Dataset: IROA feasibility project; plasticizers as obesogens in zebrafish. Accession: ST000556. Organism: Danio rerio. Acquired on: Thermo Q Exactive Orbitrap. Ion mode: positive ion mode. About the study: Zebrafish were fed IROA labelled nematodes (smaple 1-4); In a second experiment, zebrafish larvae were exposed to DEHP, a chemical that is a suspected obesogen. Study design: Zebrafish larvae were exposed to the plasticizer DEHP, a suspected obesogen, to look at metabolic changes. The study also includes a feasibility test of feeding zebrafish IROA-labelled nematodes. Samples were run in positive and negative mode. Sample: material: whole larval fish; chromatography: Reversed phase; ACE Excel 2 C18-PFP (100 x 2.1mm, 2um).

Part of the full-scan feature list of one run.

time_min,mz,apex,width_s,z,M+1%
10.01,366.085,7.1e4,3,-,-
10.01,501.155,6.5e4,2,1,25
10.01,133.101,6.5e4,21,-,-
10.01,563.259,5.7e4,2,-,-
10.01,152.036,5.5e4,2,-,-
10.01,143.555,5.4e4,3,-,-
10.01,445.090,5.1e4,2,-,-
10.01,98.097,4.8e4,2,-,-
10.01,160.530,4.5e4,2,-,-
10.02,107.049,2.5e5,2,1,6
10.02,150.523,2.2e5,2,-,-
10.02,131.031,2.1e5,3,-,-
10.02,172.058,1.9e5,3,2,17
10.02,201.054,1.9e5,2,2,23
10.02,248.052,1.9e5,2,-,-
10.02,601.209,1.7e5,2,1,38
10.02,326.097,1.5e5,2,1,25
10.02,160.550,1.5e5,2,-,-
10.02,401.101,1.2e5,2,1,24
10.02,77.038,1.0e5,2,-,-
10.02,121.065,1.0e5,2,-,-
10.02,413.639,9.7e4,2,-,-
10.02,194.052,9.5e4,2,-,-
10.02,164.069,9.1e4,3,-,-
10.02,385.606,9.1e4,2,2,42
10.02,582.234,7.5e4,1,2,69
10.02,327.192,7.0e4,3,-,-
10.02,84.057,6.5e4,3,-,-
10.02,182.544,5.6e4,1,-,-
10.02,100.529,5.4e4,6,-,-
10.02,137.059,5.4e4,2,-,-
10.02,343.125,4.9e4,2,-,-
10.02,183.148,4.7e4,2,-,-
10.02,152.561,1.8e5,3,2,28
10.02,108.536,1.2e5,3,-,-
10.02,200.164,8.6e4,7,-,-
10.02,164.047,5.3e4,2,-,-
10.02,323.054,5.2e4,3,-,-
10.02,140.538,7.4e4,3,-,-
10.02,83.517,6.1e4,1,-,-
10.02,205.097,5.0e4,2,-,-
10.02,79.520,4.6e4,4,-,-
10.03,379.117,5.2e4,4,-,-
10.03,113.036,9.8e4,4,-,-
10.03,252.156,1.1e5,2,-,-
10.03,209.115,7.5e4,4,-,-
10.04,230.175,2.2e5,2,1,12
10.04,265.082,9.9e4,4,1,14
10.04,119.086,5.8e4,8,-,-
10.05,88.023,2.5e5,18,-,-
10.05,155.106,1.5e5,4,1,12
10.05,212.164,1.2e5,2,-,-
10.05,187.133,6.5e4,2,-,-
10.05,83.037,5.5e4,3,-,-
10.05,116.071,4.9e4,12,-,-
10.05,109.101,4.5e4,5,-,-
10.06,82.022,2.0e5,8,-,-
10.06,89.507,1.7e5,3,-,-
10.06,73.532,6.8e4,4,-,-
10.06,94.521,4.5e4,51,-,-
10.06,162.076,1.9e5,2,-,-
10.06,102.060,9.9e4,13,-,-
10.07,223.169,1.5e5,3,-,-
10.07,220.133,6.3e4,2,-,-
10.07,84.960,1.4e5,84,-,-
10.07,83.037,5.3e4,5,-,-
10.08,263.161,1.3e5,3,1,18
10.08,216.195,1.0e5,2,1,14
10.08,102.007,9.7e4,5,-,-
10.08,90.503,8.2e4,2,-,-
10.08,238.178,8.2e4,2,-,-
10.08,353.222,5.8e4,2,1,31
10.08,90.506,6.5e4,4,-,-
10.08,158.190,4.6e4,3,-,-
10.09,318.189,4.5e4,4,1,11
10.09,307.092,7.2e4,2,1,15
10.09,237.109,4.9e4,3,-,-
10.10,102.062,7.7e4,3,-,-
10.10,385.183,5.6e4,3,1,24
10.10,339.120,4.5e4,4,-,-
10.11,193.973,5.1e4,50,-,-
10.11,377.185,2.0e5,3,1,26
10.11,313.162,5.0e4,7,1,23
10.12,89.507,1.6e5,2,-,-
10.12,130.522,4.9e4,82,-,-
10.12,90.506,6.6e4,5,-,-
10.13,186.019,6.2e4,51,-,-
10.13,295.151,5.5e4,3,1,10
10.13,90.550,5.5e4,4,-,-
10.13,106.029,5.4e4,51,-,-
10.13,73.532,7.3e4,3,-,-
10.13,225.112,6.9e4,3,1,16
10.13,126.990,5.1e4,52,-,-
10.14,162.076,1.4e5,3,-,-
10.14,99.014,6.2e4,26,-,-
10.15,83.517,8.6e4,7,-,-
10.15,82.022,2.2e5,3,-,-
10.16,89.507,1.8e5,9,-,-
10.16,90.507,7.4e4,5,-,-
10.16,144.992,4.6e4,50,-,-
10.17,323.145,1.3e5,3,1,17
10.17,91.524,9.9e4,22,-,-
10.17,318.189,4.9e4,2,-,-
10.17,353.156,4.3e4,3,-,-
10.18,90.548,7.9e4,12,-,-
10.18,311.146,1.8e5,2,1,14
10.18,381.187,5.4e4,4,1,20
10.19,213.146,3.4e5,3,1,11
10.19,191.164,2.9e5,2,1,13
10.19,83.517,7.1e4,3,-,-
10.21,90.550,6.6e4,2,-,-
10.23,171.138,5.2e4,3,-,-
10.24,369.189,8.7e4,3,1,20
10.24,349.257,5.3e4,2,-,-
10.26,95.044,1.2e5,214,-,-
10.26,337.162,6.4e4,2,1,21
10.26,313.162,6.2e4,6,-,-
10.26,131.533,5.5e4,2,-,-
10.26,82.022,1.9e5,7,-,-
10.26,103.031,1.2e5,83,-,-
10.26,102.007,1.0e5,11,-,-
10.27,216.195,4.3e4,2,-,-
10.28,156.042,1.7e5,50,-,-
10.28,183.101,5.3e4,5,-,-
10.29,82.022,1.7e5,1,-,-
10.30,221.092,9.5e4,2,-,-
10.30,83.517,7.7e4,10,-,-
10.30,102.007,9.4e4,11,-,-
10.31,90.549,7.9e4,6,-,-
10.31,109.042,5.1e4,51,-,-
10.32,119.086,7.9e4,5,-,-
10.33,89.507,1.6e5,3,-,-
10.33,165.091,5.8e4,6,-,-
10.33,82.022,1.9e5,2,-,-
10.33,104.532,4.6e4,74,-,-
10.34,83.037,4.8e4,6,-,-
10.35,137.096,4.5e4,5,-,-
10.35,88.023,1.9e5,6,-,-
10.35,90.506,6.0e4,3,-,-
10.35,211.133,4.4e4,6,-,-
10.35,237.147,4.3e4,4,-,-
10.36,103.037,6.2e4,84,-,-
10.36,227.128,5.5e4,3,-,-
10.37,500.379,1.0e5,5,1,25
10.37,90.550,7.3e4,4,-,-
10.37,73.532,6.7e4,2,-,-
10.37,152.947,5.9e4,50,-,-
10.38,123.040,4.5e4,68,-,-
10.38,82.022,1.8e5,3,-,-
10.38,381.188,8.0e4,6,1,21
10.39,277.128,6.0e4,2,-,-
10.40,83.517,7.6e4,5,-,-
10.40,387.274,6.5e4,2,1,21
10.40,427.264,6.2e4,3,1,26
10.41,291.217,1.4e5,5,1,21
10.41,313.199,9.9e4,5,1,17
10.41,308.243,7.1e4,5,1,20
10.41,311.146,1.5e5,6,-,-
10.45,311.182,4.4e4,3,-,-
10.45,88.023,2.0e5,3,-,-
10.45,217.144,1.6e5,2,1,13
10.45,369.189,1.4e5,3,1,21
10.45,199.133,1.1e5,2,1,14
10.45,169.075,8.4e4,2,2,15
10.45,157.122,4.5e4,7,-,-
10.45,82.022,2.1e5,10,-,-
10.45,131.533,5.3e4,2,-,-
10.46,123.049,1.2e5,83,-,-
10.46,123.080,1.6e5,5,-,-
10.46,181.122,6.8e4,4,1,18
10.46,73.532,6.6e4,5,-,-
10.47,237.109,6.1e4,3,-,-
10.48,427.264,2.8e5,2,1,25
10.48,405.285,1.7e5,2,1,27
10.48,387.274,9.6e4,5,-,-
10.48,222.119,5.8e4,2,2,26
10.48,242.632,5.8e4,2,2,24
10.49,229.143,5.8e4,3,-,-
10.50,83.517,7.8e4,5,-,-
10.50,155.106,2.7e5,4,1,9
10.50,89.507,1.5e5,2,-,-
10.50,173.117,5.3e4,3,-,-
10.51,147.062,5.1e4,3,-,-
10.52,83.037,4.9e4,12,-,-
10.53,102.061,9.4e4,10,-,-
10.53,90.548,7.6e4,10,-,-
10.54,91.524,1.0e5,53,-,-
10.54,83.517,6.8e4,6,-,-
10.54,89.507,1.4e5,2,-,-
10.55,98.984,1.2e5,23,-,-
10.55,369.189,1.0e5,5,1,23
10.55,90.503,7.0e4,6,-,-
10.56,90.507,6.7e4,6,-,-
10.56,119.086,7.1e4,5,-,-
10.57,88.023,1.9e5,14,-,-
10.57,89.507,1.5e5,3,-,-
10.58,182.599,1.0e5,2,-,-
10.58,162.086,5.8e4,2,-,-
10.59,73.532,6.7e4,5,-,-
10.59,422.311,4.6e4,2,1,21
